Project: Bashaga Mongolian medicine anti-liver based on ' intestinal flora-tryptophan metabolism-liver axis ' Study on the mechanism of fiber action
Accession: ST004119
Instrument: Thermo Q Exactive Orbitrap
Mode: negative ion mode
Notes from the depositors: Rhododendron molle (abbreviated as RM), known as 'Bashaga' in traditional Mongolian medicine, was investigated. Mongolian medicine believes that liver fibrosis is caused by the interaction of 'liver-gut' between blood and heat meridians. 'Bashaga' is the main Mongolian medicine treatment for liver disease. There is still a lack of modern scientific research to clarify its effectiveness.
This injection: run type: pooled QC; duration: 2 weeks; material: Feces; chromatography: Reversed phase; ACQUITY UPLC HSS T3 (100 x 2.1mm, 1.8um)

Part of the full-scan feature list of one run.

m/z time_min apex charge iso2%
167.0341 2.98 9.5e4 - -
275.0598 2.98 8.5e4 - -
243.8992 2.98 7.9e4 - -
335.2076 2.98 7.1e4 - -
486.2565 2.98 6.9e4 - -
243.1711 3.02 5.1e5 - -
536.2071 3.02 3.5e5 - -
375.1310 3.02 1.9e5 - -
227.1033 3.02 1.7e5 - -
261.1245 3.02 1.7e5 - -
277.1225 3.02 1.5e5 - -
348.1231 3.02 1.4e5 - -
257.0600 3.02 1.3e5 - -
485.1123 3.02 1.1e5 - -
267.0988 3.02 1.1e5 - -
257.0672 3.02 9.8e4 - -
389.0908 3.02 9.4e4 - -
193.0534 3.02 7.7e4 - -
266.1035 3.02 7.1e4 - -
271.0824 3.02 6.8e4 - -
132.8991 3.02 6.0e4 - -
272.1141 3.02 5.2e4 - -
287.9607 3.05 5.3e5 - -
149.0266 3.05 4.7e5 - -
257.1029 3.05 4.6e5 - -
289.1115 3.05 3.8e5 - -
425.1027 3.05 3.7e5 - -
301.1293 3.05 3.6e5 - -
281.0700 3.05 3.6e5 - -
409.2810 3.05 3.4e5 - -
461.1853 3.05 3.4e5 - -
455.1015 3.05 3.2e5 - -
274.0334 3.05 3.1e5 - -
279.0906 3.05 3.1e5 - -
277.0752 3.05 3.0e5 - -
441.1221 3.05 2.8e5 - -
226.1080 3.05 2.5e5 - -
216.0330 3.05 2.5e5 - -
349.0960 3.05 2.3e5 - -
289.0390 3.05 2.3e5 - -
472.2766 3.05 2.3e5 - -
347.0804 3.05 2.1e5 - -
273.1244 3.05 1.9e5 - -
445.1534 3.05 1.9e5 - -
189.1125 3.05 1.8e5 - -
393.1219 3.05 1.7e5 - -
227.0559 3.05 1.7e5 - -
245.1028 3.05 1.7e5 - -
357.2144 3.05 1.6e5 - -
259.0723 3.05 1.6e5 - -
194.0451 3.05 1.6e5 - -
299.0705 3.05 1.6e5 - -
301.0750 3.05 1.5e5 - -
463.1641 3.05 1.5e5 - -
435.1307 3.05 1.5e5 - -
330.0652 3.05 1.5e5 - -
243.0870 3.05 1.5e5 - -
221.0484 3.05 1.4e5 - -
391.1056 3.05 1.3e5 - -
333.0647 3.05 1.3e5 - -
350.0885 3.05 1.3e5 - -
299.1136 3.05 1.2e5 - -
148.0394 3.05 1.1e5 - -
194.9052 3.05 1.1e5 - -
317.0699 3.05 1.1e5 - -
359.1711 3.05 7.3e4 - -
333.1556 3.05 6.1e4 - -
339.0552 3.05 5.9e4 - -
365.0906 3.05 5.7e4 - -
321.1097 3.05 5.7e4 - -
333.1346 3.09 5.0e5 - -
377.1251 3.09 4.8e5 - -
235.0645 3.09 4.3e5 - -
296.6170 3.09 4.2e5 2 -
271.0472 3.09 4.1e5 - -
248.0560 3.09 4.0e5 - -
350.9681 3.09 3.4e5 - -
337.0388 3.09 3.1e5 - -
291.0237 3.09 2.7e5 - -
330.2034 3.09 2.6e5 - -
324.9450 3.09 2.4e5 - -
305.0701 3.09 2.4e5 - -
315.0909 3.09 2.3e5 - -
289.9980 3.09 2.2e5 - -
300.1927 3.09 2.0e5 - -
295.0857 3.09 1.9e5 - -
331.0855 3.09 1.9e5 - -
134.0599 3.09 1.8e5 - -
308.0778 3.09 1.7e5 - -
175.0266 3.09 1.7e5 - -
339.1115 3.09 1.5e5 - -
391.1179 3.09 1.5e5 - -
244.0282 3.09 1.4e5 - -
327.1098 3.09 1.4e5 - -
233.0486 3.09 1.4e5 - -
433.1142 3.09 1.3e5 - -
297.0988 3.09 1.2e5 - -
439.1642 3.09 1.2e5 - -
322.9610 3.09 1.2e5 - -
335.0808 3.09 1.1e5 - -
366.8873 3.12 4.1e5 - -
368.8842 3.12 3.9e5 - -
365.1270 3.12 3.6e5 - -
175.0603 3.12 3.0e5 - -
201.0762 3.12 2.8e5 - -
261.0880 3.12 1.8e5 - -
557.1410 3.12 1.5e5 - -
345.0646 3.12 1.1e5 - -
370.8815 3.12 9.3e4 - -
651.2661 3.12 9.1e4 - -
255.0874 3.16 4.6e5 - -
136.8905 3.16 4.2e5 - -
277.1557 3.16 3.0e5 - -
197.1176 3.16 2.8e5 - -
435.2056 3.16 2.6e5 - -
385.0959 3.16 2.1e5 - -
394.1142 3.16 2.0e5 - -
227.0921 3.16 1.9e5 - -
327.1448 3.16 1.8e5 - -
135.8936 3.16 1.6e5 - -
245.0123 3.16 1.4e5 - -
294.0982 3.16 1.4e5 - -
295.1299 3.16 1.3e5 - -
240.0875 3.16 1.1e5 - -
407.1127 3.16 1.1e5 - -
196.0609 3.16 1.0e5 - -
681.2757 3.16 9.7e4 - -
334.0935 3.16 8.8e4 - -
377.1021 3.16 6.5e4 - -
364.1881 3.16 5.7e4 - -
361.1411 3.19 4.4e5 - -
497.3343 3.19 4.0e5 - -
377.2179 3.19 3.4e5 - -
323.1169 3.19 2.7e5 - -
280.1191 3.19 2.3e5 - -
180.0294 3.19 2.0e5 - -
467.1016 3.19 1.7e5 - -
391.1980 3.19 1.5e5 - -
321.1463 3.19 1.5e5 - -
233.1389 3.19 1.4e5 - -
417.1591 3.19 1.4e5 - -
247.0644 3.19 1.2e5 - -
309.1374 3.19 1.1e5 - -
445.1898 3.19 1.1e5 - -
487.3054 3.19 1.1e5 - -
337.0961 3.19 9.3e4 - -
303.6066 3.19 8.4e4 - -
411.2039 3.19 8.1e4 - -
343.0858 3.23 5.1e5 - -
295.1213 3.23 5.0e5 - -
323.0804 3.23 3.7e5 - -
329.0697 3.23 3.6e5 - -
196.0688 3.23 3.6e5 - -
437.0910 3.23 3.2e5 - -
241.0715 3.23 3.2e5 - -
135.0440 3.23 3.2e5 - -
329.1607 3.23 2.6e5 - -
291.1812 3.23 2.5e5 - -
215.1283 3.23 2.5e5 - -
247.1184 3.23 2.1e5 - -
461.1485 3.23 2.0e5 - -
123.0439 3.23 2.0e5 - -
319.1301 3.23 1.7e5 - -
435.2599 3.23 1.7e5 - -
213.0762 3.23 1.7e5 - -
367.1758 3.23 1.4e5 - -
373.0951 3.23 1.4e5 - -
199.0968 3.23 1.4e5 - -
419.2288 3.23 1.4e5 - -
470.2606 3.23 1.2e5 - -
278.1038 3.23 1.0e5 - -
265.1056 3.26 5.4e5 - -
261.1342 3.26 5.2e5 - -
285.1342 3.26 5.0e5 - -
253.1080 3.26 4.3e5 - -
424.2189 3.26 4.0e5 - -
203.1282 3.26 3.9e5 - -
283.0857 3.26 2.9e5 - -
473.3227 3.26 2.6e5 - -
151.0754 3.26 2.5e5 - -
153.8675 3.26 2.4e5 - -
317.1603 3.26 2.2e5 - -
262.0718 3.26 2.1e5 - -
221.0848 3.26 2.1e5 - -
355.1430 3.26 2.1e5 - -
353.1969 3.26 1.9e5 - -
423.0753 3.26 1.9e5 - -
362.1455 3.26 1.9e5 - -
665.2829 3.26 1.8e5 - -
155.8646 3.26 1.5e5 - -
315.1448 3.26 1.5e5 - -
365.1611 3.26 1.4e5 - -
464.2764 3.26 1.3e5 - -
213.1127 3.26 1.2e5 - -
313.1293 3.26 1.2e5 - -
211.0606 3.26 6.4e4 - -
215.0919 3.30 5.4e5 - -
331.1762 3.30 5.2e5 - -
239.0920 3.30 3.2e5 - -
591.2824 3.30 2.8e5 - -
631.2402 3.30 2.7e5 - -
289.9760 3.30 2.6e5 - -
482.2870 3.30 2.6e5 - -
796.4350 3.30 2.5e5 - -
132.0443 3.30 2.0e5 - -
196.0065 3.30 2.0e5 - -
151.0390 3.30 1.9e5 - -
425.2180 3.30 1.9e5 - -
303.1812 3.30 1.4e5 - -
505.2652 3.30 1.3e5 - -
234.0564 3.30 1.2e5 - -
261.1706 3.30 1.2e5 - -
325.0958 3.30 1.2e5 - -
197.0448 3.30 1.1e5 - -
243.8990 3.30 1.0e5 - -
437.1476 3.30 8.7e4 - -
231.1233 3.33 4.8e5 - -
333.1919 3.33 4.4e5 - -
224.0924 3.33 4.1e5 - -
479.1492 3.33 4.1e5 - -
855.5823 3.33 3.9e5 - -
254.1032 3.33 3.6e5 - -
349.1322 3.33 3.1e5 - -
237.0803 3.33 3.1e5 - -
275.1501 3.33 3.0e5 - -
253.0712 3.33 2.9e5 - -
827.5611 3.33 2.5e5 - -
263.0961 3.33 2.5e5 - -
107.0489 3.33 2.3e5 - -
175.0967 3.33 2.1e5 - -
181.0134 3.33 1.3e5 - -
421.2446 3.33 8.4e4 - -
369.1920 3.33 7.8e4 - -
319.2123 3.37 4.6e5 - -
341.0332 3.37 4.4e5 - -
211.0970 3.37 4.2e5 - -
447.1300 3.37 4.0e5 - -
423.2965 3.37 3.1e5 - -
407.2651 3.37 3.0e5 - -
431.1741 3.37 2.9e5 - -
399.0837 3.37 2.5e5 - -
456.2823 3.37 2.5e5 - -
391.1409 3.37 2.3e5 - -
323.1614 3.37 2.1e5 - -
435.1669 3.37 2.1e5 - -
420.2138 3.37 1.9e5 - -
393.2862 3.37 1.7e5 - -
269.1029 3.37 1.7e5 - -
440.2862 3.37 1.7e5 - -
252.0876 3.37 1.5e5 - -
429.1949 3.37 1.4e5 - -
498.2555 3.37 1.4e5 - -
439.2918 3.37 1.3e5 - -
465.1792 3.37 1.3e5 - -
288.6196 3.37 1.1e5 - -
497.3121 3.40 5.3e5 - -
405.1197 3.40 5.1e5 - -
419.2110 3.40 3.6e5 - -
348.1664 3.40 3.1e5 - -
417.1193 3.40 2.2e5 - -
375.2025 3.40 2.2e5 - -
339.0943 3.40 2.2e5 - -
341.1031 3.40 1.7e5 - -
377.2907 3.40 1.7e5 - -
401.1259 3.40 1.7e5 - -
471.1691 3.40 1.5e5 - -
543.3178 3.40 1.5e5 - -
468.2470 3.40 1.4e5 - -
535.3124 3.40 9.3e4 - -
225.0763 3.40 9.0e4 - -
301.1078 3.44 5.1e5 - -
591.3188 3.44 4.7e5 - -
471.2428 3.44 3.7e5 - -
353.1272 3.44 3.6e5 - -
448.2813 3.44 2.7e5 - -
450.2972 3.47 4.6e5 - -
347.2074 3.47 2.6e5 - -
171.1017 3.47 1.8e5 - -
496.2397 3.47 1.6e5 - -
417.2129 3.47 1.6e5 - -
511.2912 3.47 1.5e5 - -
217.1440 3.47 1.3e5 - -
499.2001 3.47 1.0e5 - -
248.0925 3.51 5.3e5 - -
283.1186 3.51 5.0e5 - -
317.1067 3.51 4.6e5 - -
299.0946 3.51 4.4e5 - -
357.1919 3.51 4.0e5 - -
229.1078 3.51 3.7e5 - -
429.1583 3.51 3.0e5 - -
255.1236 3.51 2.6e5 - -
335.1169 3.51 2.6e5 - -
530.2538 3.51 2.2e5 - -
437.3016 3.51 2.1e5 - -
439.2694 3.51 2.1e5 - -
249.0801 3.51 2.0e5 - -
267.0905 3.51 1.9e5 - -
231.1598 3.51 1.9e5 - -
263.1288 3.51 1.9e5 - -
501.2161 3.51 1.8e5 - -
454.2664 3.51 1.7e5 - -
459.1685 3.51 1.6e5 - -
261.0802 3.51 1.2e5 - -
541.3018 3.51 1.1e5 - -
541.2469 3.51 1.1e5 - -
453.2501 3.51 1.1e5 - -
427.1426 3.51 1.1e5 - -
561.2731 3.51 9.1e4 - -
265.0751 3.54 5.3e5 - -
481.1647 3.54 5.3e5 - -
571.2537 3.54 4.5e5 - -
313.1657 3.54 4.0e5 - -
247.1549 3.54 3.8e5 - -
421.1529 3.54 3.6e5 - -
495.2960 3.54 3.3e5 - -
351.2174 3.54 2.9e5 - -
433.1897 3.54 2.8e5 - -
414.0806 3.54 2.8e5 - -
197.0812 3.54 2.7e5 - -
523.2913 3.54 2.3e5 - -
185.0811 3.54 2.2e5 - -
419.2648 3.54 1.8e5 - -
345.1921 3.54 1.6e5 - -
135.0440 3.54 1.6e5 - -
401.1636 3.54 1.5e5 - -
617.2988 3.54 1.5e5 - -
228.0745 3.54 1.5e5 - -
473.1849 3.54 1.5e5 - -
379.1426 3.54 1.3e5 - -
415.1421 3.54 1.2e5 - -
559.2575 3.54 1.2e5 - -
351.1116 3.58 5.0e5 - -
209.0808 3.58 4.6e5 - -
415.1794 3.58 4.2e5 - -
405.2494 3.58 3.7e5 - -
401.2179 3.58 3.7e5 - -
437.2540 3.58 3.4e5 - -
369.2282 3.58 3.2e5 - -
297.1340 3.58 3.0e5 - -
621.2927 3.58 2.9e5 - -
311.1501 3.58 2.7e5 - -
653.3384 3.58 2.5e5 - -
337.1326 3.58 2.5e5 - -
409.2593 3.58 2.5e5 - -
391.2705 3.58 2.5e5 - -
261.1129 3.58 2.2e5 - -
553.3382 3.58 2.2e5 - -
513.3074 3.58 2.1e5 - -
327.1812 3.58 2.1e5 - -
449.1846 3.58 2.0e5 - -
541.3381 3.58 1.8e5 - -
447.1690 3.58 1.8e5 - -
569.2779 3.58 1.7e5 - -
289.2020 3.58 1.7e5 - -
410.2396 3.58 1.6e5 - -
498.3151 3.58 1.5e5 - -
433.2445 3.58 1.5e5 - -
643.3343 3.58 1.5e5 - -
377.1972 3.58 1.5e5 - -
553.3021 3.58 1.5e5 - -
437.2204 3.58 1.4e5 - -
411.2022 3.58 1.4e5 - -
421.2809 3.58 1.4e5 - -
601.3047 3.58 1.4e5 - -
543.2632 3.58 1.4e5 - -
397.2231 3.58 1.3e5 - -
493.2805 3.58 1.3e5 - -
615.2838 3.58 1.1e5 - -
555.3169 3.58 1.1e5 - -
555.2626 3.58 1.1e5 - -
565.3388 3.58 9.9e4 - -
383.2077 3.61 4.6e5 - -
337.1658 3.61 4.4e5 - -
297.1705 3.61 4.2e5 - -
551.3229 3.61 3.9e5 - -
525.3068 3.61 3.8e5 1 -
279.0908 3.61 3.5e5 - -
267.1601 3.61 3.4e5 - -
433.1505 3.61 3.1e5 - -
293.1069 3.61 3.0e5 - -
470.2287 3.61 3.0e5 - -
267.1237 3.61 2.6e5 - -
535.3284 3.61 2.5e5 - -
419.1845 3.61 2.5e5 - -
381.1585 3.61 2.4e5 - -
287.0225 3.61 2.3e5 - -
135.9698 3.61 2.2e5 - -
575.2872 3.61 2.2e5 - -
406.2084 3.61 2.1e5 - -
369.1917 3.61 1.8e5 - -
329.1970 3.61 1.7e5 - -
430.2807 3.61 1.7e5 - -
417.1951 3.61 1.6e5 - -
457.1900 3.61 1.6e5 - -
557.2782 3.61 1.5e5 - -
483.2600 3.61 1.5e5 - -
527.2674 3.61 1.4e5 - -
574.3052 3.61 1.4e5 - -
407.2078 3.61 1.4e5 - -
417.2496 3.61 1.3e5 - -
